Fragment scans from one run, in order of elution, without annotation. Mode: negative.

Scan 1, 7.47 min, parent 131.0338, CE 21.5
85.0644(62)
87.0437(240)
99.9244(282)
113.9249(999)
131.0336(113)

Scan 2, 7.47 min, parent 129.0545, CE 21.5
84.9835(429)
85.0279(749)
99.9245(999)
126.0057(314)
129.0540(456)

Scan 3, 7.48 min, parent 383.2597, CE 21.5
69.9040(86)
69.9082(194)
383.2592(999)

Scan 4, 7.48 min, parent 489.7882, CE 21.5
55.7066(268)
71.1677(999)
71.1723(566)
71.1755(462)
71.1790(296)
221.3826(297)
226.5189(296)
255.5827(309)
277.7813(360)
297.8699(356)

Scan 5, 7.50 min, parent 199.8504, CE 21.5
99.9243(79)
137.0951(5)
183.8550(5)
199.8502(999)

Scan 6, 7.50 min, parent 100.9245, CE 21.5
99.9244(269)
100.9247(237)
100.9322(999)
100.9645(6)

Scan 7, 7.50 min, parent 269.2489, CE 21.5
182.9141(31)
269.2484(999)

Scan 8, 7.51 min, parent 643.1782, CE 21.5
54.9122(95)
100.9321(232)
115.9194(473)
130.8348(94)
158.9744(999)
359.2506(88)
583.3110(131)

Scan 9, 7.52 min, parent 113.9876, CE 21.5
68.9943(999)
69.9976(832)
84.0067(31)
97.9299(469)
113.9874(125)

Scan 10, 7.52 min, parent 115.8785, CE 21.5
99.9244(999)
115.8796(55)

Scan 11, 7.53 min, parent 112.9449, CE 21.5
68.9943(999)

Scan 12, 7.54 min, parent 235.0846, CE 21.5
88.9553(216)
90.9321(581)
103.9185(356)
106.9269(445)
128.9840(329)
145.0156(999)
146.9589(464)

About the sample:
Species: Solanum lycopersicum
MS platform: Thermo Q Exactive Plus Orbitrap
Extract: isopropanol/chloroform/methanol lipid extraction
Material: roots
Method: C30 reversed phase, negative mode
Strain: Moneymaker
Treatment: hypoxia (48 h waterlogging)
Sample: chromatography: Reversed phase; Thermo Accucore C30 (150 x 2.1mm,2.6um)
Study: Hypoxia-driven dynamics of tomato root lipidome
